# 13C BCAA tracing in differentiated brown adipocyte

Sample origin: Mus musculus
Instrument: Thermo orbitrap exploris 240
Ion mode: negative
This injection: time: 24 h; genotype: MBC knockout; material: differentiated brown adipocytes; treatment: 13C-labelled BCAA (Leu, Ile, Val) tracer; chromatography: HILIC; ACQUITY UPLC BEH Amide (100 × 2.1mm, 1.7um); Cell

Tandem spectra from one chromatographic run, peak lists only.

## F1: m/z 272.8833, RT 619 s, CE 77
strong (>30%): 116.929 99.926
medium (5-30%): 272.883
weak (<5%): 154.947 254.872 76.970 236.862 177.903 176.906 194.917 72.993

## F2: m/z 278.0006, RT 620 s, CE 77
strong (>30%): 61.988
medium (5-30%): 259.921 215.914 113.956 177.894
weak (<5%): 165.844

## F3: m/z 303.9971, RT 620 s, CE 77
strong (>30%): 61.988
medium (5-30%): 240.005 254.812
weak (<5%): 292.211

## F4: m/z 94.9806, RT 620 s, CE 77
strong (>30%): 76.970 94.981
weak (<5%): 75.962 59.967

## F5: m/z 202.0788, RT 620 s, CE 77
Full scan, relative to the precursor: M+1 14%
strong (>30%): 137.941 176.796 54.538 59.294 125.202 49.218 54.138 56.709

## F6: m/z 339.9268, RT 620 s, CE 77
strong (>30%): 61.988
weak (<5%): 275.935 276.931 257.925 214.914 279.907 321.884 277.878 154.947

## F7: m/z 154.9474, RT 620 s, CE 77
strong (>30%): 59.014 154.947
medium (5-30%): 76.970
weak (<5%): 78.959 94.980 118.160 96.111

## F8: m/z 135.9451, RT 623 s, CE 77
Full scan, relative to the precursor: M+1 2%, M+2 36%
strong (>30%): 109.942 135.945
medium (5-30%): 108.046
weak (<5%): 61.988 78.959 66.010

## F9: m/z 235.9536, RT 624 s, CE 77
strong (>30%): 61.988
weak (<5%): 121.041 170.034 66.042

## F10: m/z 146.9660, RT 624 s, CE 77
strong (>30%): 61.988
weak (<5%): 45.993 146.966

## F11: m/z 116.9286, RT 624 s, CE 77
strong (>30%): 116.929 99.926
weak (<5%): 41.113 66.805 75.115

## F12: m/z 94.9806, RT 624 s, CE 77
strong (>30%): 76.970 94.981
weak (<5%): 75.962 59.967

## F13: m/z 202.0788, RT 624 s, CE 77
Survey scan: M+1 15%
strong (>30%): 137.941 65.463 188.845 51.539 117.192 118.653 80.033
medium (5-30%): 46.426

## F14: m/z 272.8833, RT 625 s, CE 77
strong (>30%): 116.929 99.926
medium (5-30%): 272.883
weak (<5%): 154.948 254.872 76.970 236.862 177.903 117.929 72.993

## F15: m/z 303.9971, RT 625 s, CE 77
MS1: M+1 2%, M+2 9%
strong (>30%): 61.988
weak (<5%): 131.906 102.049 297.967 252.060

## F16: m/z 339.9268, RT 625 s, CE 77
strong (>30%): 61.988
weak (<5%): 275.935

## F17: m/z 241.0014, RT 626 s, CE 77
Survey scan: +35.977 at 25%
strong (>30%): 241.003 91.905 226.196 65.029

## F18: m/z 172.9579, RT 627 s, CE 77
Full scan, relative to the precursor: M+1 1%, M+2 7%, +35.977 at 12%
strong (>30%): 154.947
medium (5-30%): 76.970 172.958
weak (<5%): 94.981 75.962 136.937 59.967

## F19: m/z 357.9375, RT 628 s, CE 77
strong (>30%): 61.988
medium (5-30%): 276.932
weak (<5%): 258.921

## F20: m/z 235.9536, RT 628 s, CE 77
strong (>30%): 61.988
medium (5-30%): 121.041
weak (<5%): 99.927 80.965 116.929 116.122 214.751

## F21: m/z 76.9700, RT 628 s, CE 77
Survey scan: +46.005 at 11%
strong (>30%): 76.970
medium (5-30%): 59.967
weak (<5%): 44.034

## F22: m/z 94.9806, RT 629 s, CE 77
strong (>30%): 76.970 94.981
weak (<5%): 75.962 59.967

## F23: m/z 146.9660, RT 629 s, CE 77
strong (>30%): 61.988
weak (<5%): 45.993 146.966

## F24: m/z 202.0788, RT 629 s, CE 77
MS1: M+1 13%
strong (>30%): 137.941 95.827 48.280 54.236 88.174 71.796 50.388 138.545 53.320 50.844 92.140 121.244 88.250 69.192 87.547 185.098 63.677 51.085

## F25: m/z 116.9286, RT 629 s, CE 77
strong (>30%): 116.929 99.926
weak (<5%): 43.000

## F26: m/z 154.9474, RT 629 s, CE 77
strong (>30%): 59.014 154.947
medium (5-30%): 76.970
weak (<5%): 94.981 136.937

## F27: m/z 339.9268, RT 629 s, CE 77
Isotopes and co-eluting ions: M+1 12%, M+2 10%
strong (>30%): 61.988

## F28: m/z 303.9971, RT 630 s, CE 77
strong (>30%): 61.988
weak (<5%): 64.886 148.905 130.175

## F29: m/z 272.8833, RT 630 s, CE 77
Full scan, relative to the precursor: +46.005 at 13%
strong (>30%): 116.929 99.926
medium (5-30%): 154.948 272.883 76.970 176.907 254.872
weak (<5%): 254.981 192.072 96.983

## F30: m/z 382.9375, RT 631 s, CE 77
strong (>30%): 61.988
medium (5-30%): 302.929
weak (<5%): 378.939 108.986 94.956 117.926

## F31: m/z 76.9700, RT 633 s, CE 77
strong (>30%): 76.970
medium (5-30%): 59.967

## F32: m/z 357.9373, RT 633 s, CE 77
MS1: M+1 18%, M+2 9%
strong (>30%): 61.988
medium (5-30%): 276.932
weak (<5%): 258.922 214.914 274.881 154.947

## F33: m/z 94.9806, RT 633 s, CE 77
strong (>30%): 76.970 94.981
weak (<5%): 75.962 59.967

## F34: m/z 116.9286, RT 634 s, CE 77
strong (>30%): 116.929 99.926
weak (<5%): 43.000 100.926

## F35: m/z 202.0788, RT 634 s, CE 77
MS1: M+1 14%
strong (>30%): 137.941 159.010 85.605
medium (5-30%): 71.817 196.368 127.170 88.778 130.547 62.785 76.236 76.612

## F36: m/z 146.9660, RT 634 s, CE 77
strong (>30%): 61.988
weak (<5%): 45.993 146.966

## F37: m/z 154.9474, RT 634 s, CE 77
strong (>30%): 59.014 154.947
medium (5-30%): 76.970
weak (<5%): 94.981 85.004

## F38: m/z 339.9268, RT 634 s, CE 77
strong (>30%): 61.988
weak (<5%): 79.957 183.013 277.879 276.931 279.905

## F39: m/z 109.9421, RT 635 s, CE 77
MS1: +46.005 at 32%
strong (>30%): 109.942
weak (<5%): 41.999 88.882 47.984

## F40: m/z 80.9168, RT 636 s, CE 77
strong (>30%): 80.917
weak (<5%): 48.018 59.905 69.949

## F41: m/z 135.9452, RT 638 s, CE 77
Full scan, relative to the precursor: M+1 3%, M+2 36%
strong (>30%): 109.942 135.945
weak (<5%): 66.010

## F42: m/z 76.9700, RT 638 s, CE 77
strong (>30%): 76.970
medium (5-30%): 59.967

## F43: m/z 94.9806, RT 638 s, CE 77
strong (>30%): 76.970 94.981
weak (<5%): 75.962 59.967

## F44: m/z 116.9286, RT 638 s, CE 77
strong (>30%): 116.929 99.926
weak (<5%): 43.000

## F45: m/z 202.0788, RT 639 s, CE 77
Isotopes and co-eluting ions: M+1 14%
strong (>30%): 137.941 61.988 66.010 159.009 157.065 87.009 91.102 125.839

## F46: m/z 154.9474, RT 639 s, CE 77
strong (>30%): 154.947 59.014
medium (5-30%): 76.970
weak (<5%): 94.981 85.004

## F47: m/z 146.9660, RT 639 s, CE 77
strong (>30%): 61.988
weak (<5%): 45.993 146.966

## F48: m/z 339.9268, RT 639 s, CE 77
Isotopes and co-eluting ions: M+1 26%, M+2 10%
strong (>30%): 61.988
medium (5-30%): 79.957
weak (<5%): 183.013 119.050 276.931 321.889 337.812 54.899 177.856

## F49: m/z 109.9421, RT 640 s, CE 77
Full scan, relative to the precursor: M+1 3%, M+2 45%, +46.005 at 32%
strong (>30%): 109.942
weak (<5%): 41.999 107.055 66.034 71.071 93.887 86.935

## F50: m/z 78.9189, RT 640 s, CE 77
strong (>30%): 78.919
weak (<5%): 61.964 63.963 74.256 46.794 49.725 54.124 62.046 42.112

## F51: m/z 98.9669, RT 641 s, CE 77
strong (>30%): 59.014 41.999
medium (5-30%): 60.993

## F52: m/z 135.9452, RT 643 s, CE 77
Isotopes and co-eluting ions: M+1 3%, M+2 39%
strong (>30%): 109.942 135.945
weak (<5%): 66.010

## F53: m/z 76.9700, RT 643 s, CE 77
strong (>30%): 76.970
medium (5-30%): 59.967

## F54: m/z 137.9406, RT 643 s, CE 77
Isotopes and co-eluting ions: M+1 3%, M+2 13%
strong (>30%): 111.938 137.941
weak (<5%): 77.966 79.957 95.976 96.960

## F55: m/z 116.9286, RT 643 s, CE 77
strong (>30%): 116.929 99.926
weak (<5%): 100.926 43.000

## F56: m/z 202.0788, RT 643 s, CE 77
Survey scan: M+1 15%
strong (>30%): 137.941 156.180
medium (5-30%): 154.842 52.019 96.960

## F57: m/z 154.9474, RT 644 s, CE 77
strong (>30%): 154.947 59.014
medium (5-30%): 76.970
weak (<5%): 94.981 85.004 41.999

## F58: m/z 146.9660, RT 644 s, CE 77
strong (>30%): 61.988
weak (<5%): 45.993 146.966

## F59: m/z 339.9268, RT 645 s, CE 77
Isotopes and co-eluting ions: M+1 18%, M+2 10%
strong (>30%): 61.988
medium (5-30%): 79.957 183.013
weak (<5%): 60.938 148.136 117.951 132.993

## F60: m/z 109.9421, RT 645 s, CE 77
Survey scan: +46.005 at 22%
strong (>30%): 109.942
weak (<5%): 41.999 82.886

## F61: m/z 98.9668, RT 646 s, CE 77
strong (>30%): 59.014 41.999
medium (5-30%): 60.993

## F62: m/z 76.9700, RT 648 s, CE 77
strong (>30%): 76.970
medium (5-30%): 59.967

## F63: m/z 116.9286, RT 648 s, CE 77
strong (>30%): 116.929 99.926
weak (<5%): 43.000 100.926

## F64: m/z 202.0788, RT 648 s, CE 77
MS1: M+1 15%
strong (>30%): 137.941 119.017 161.033
medium (5-30%): 132.133 77.880

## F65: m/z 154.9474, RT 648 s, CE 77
strong (>30%): 154.947 59.014
medium (5-30%): 76.970
weak (<5%): 94.981 85.004

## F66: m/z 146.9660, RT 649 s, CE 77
strong (>30%): 61.988
weak (<5%): 45.993 146.966

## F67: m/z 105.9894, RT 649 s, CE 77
strong (>30%): 59.997 105.989
weak (<5%): 64.996 45.901 89.952

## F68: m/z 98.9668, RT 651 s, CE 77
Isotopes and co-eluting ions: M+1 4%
strong (>30%): 59.014 41.999
medium (5-30%): 60.993

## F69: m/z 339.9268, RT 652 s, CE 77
strong (>30%): 61.988
medium (5-30%): 79.957 183.012
weak (<5%): 119.050 221.106 206.931 214.913

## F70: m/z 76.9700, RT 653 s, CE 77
strong (>30%): 76.970
medium (5-30%): 59.967

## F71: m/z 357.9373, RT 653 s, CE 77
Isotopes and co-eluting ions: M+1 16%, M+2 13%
strong (>30%): 61.988
medium (5-30%): 276.933
weak (<5%): 258.921 274.881 214.914 121.030 78.048 206.141 88.080 258.777 112.980

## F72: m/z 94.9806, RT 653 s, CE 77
strong (>30%): 76.970 94.981
weak (<5%): 75.962 59.967

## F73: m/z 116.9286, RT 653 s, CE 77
strong (>30%): 116.929 99.926
weak (<5%): 43.000 100.926

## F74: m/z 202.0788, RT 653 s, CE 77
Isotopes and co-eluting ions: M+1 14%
strong (>30%): 137.941 159.009 66.010 175.012
